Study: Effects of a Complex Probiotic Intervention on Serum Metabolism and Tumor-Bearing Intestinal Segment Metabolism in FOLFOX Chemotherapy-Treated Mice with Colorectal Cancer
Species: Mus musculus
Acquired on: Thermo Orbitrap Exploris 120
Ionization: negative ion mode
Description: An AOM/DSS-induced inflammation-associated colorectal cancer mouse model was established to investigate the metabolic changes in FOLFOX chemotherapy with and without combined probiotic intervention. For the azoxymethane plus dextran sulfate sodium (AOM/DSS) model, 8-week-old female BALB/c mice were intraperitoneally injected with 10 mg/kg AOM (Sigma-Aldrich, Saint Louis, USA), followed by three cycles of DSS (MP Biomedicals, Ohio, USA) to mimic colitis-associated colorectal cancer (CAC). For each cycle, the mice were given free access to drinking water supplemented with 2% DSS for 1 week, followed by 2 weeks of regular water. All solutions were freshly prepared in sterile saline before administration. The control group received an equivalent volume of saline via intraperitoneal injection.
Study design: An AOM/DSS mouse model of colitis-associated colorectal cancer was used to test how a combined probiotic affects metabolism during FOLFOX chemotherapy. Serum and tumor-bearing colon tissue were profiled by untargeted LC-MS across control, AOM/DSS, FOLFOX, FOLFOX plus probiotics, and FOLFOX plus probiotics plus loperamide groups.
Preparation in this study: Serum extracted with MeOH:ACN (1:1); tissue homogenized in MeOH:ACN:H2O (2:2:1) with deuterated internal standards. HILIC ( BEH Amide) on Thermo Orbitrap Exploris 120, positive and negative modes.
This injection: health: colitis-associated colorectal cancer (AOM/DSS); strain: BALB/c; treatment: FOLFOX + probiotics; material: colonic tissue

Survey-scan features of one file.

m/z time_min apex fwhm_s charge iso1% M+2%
368.037 4.05 1.6e5 3 - - -
429.057 4.05 1.6e5 3 - - -
251.979 4.05 1.6e5 3 - - -
268.973 4.05 1.5e5 3 - - -
254.864 4.05 1.5e5 3 - - -
266.957 4.06 1.2e6 3 - - -
153.990 4.06 8.3e5 3 - - -
226.995 4.06 5.6e5 5 - - -
257.006 4.06 4.8e5 13 - - -
384.983 4.06 4.6e5 3 - - -
444.021 4.06 4.4e5 3 - - -
330.969 4.06 4.1e5 3 - - -
337.033 4.06 3.7e5 3 - - -
196.894 4.06 3.7e5 3 - - -
210.910 4.06 3.5e5 4 - - -
282.945 4.06 2.2e5 3 - - -
177.003 4.06 2.1e5 12 - - -
230.934 4.06 2.0e5 3 - - -
312.855 4.06 1.8e5 5 - - -
242.936 4.06 1.8e5 7 - - -
243.986 4.06 1.8e5 3 - - -
222.977 4.06 1.7e5 2 - - -
346.054 4.07 1.4e6 5 1 11 -
132.030 4.07 1.0e6 14 - - -
420.009 4.07 7.9e5 4 1 11 -
441.991 4.07 3.8e5 4 - - -
431.025 4.07 3.3e5 3 - - -
460.083 4.07 2.6e5 3 - - -
340.949 4.07 2.5e5 3 - - -
424.048 4.07 2.5e5 5 - - -
280.982 4.07 2.4e5 3 - - -
314.964 4.07 1.8e5 14 - - -
188.962 4.07 1.8e5 5 - - -
200.980 4.07 1.6e5 6 - - -
338.988 4.08 1.3e6 3 1 7 -
287.016 4.08 1.3e6 5 1 8 -
268.915 4.08 5.1e5 5 - - -
290.098 4.08 4.7e5 4 - - -
266.052 4.08 4.2e5 3 - - -
246.967 4.08 3.2e5 5 - - -
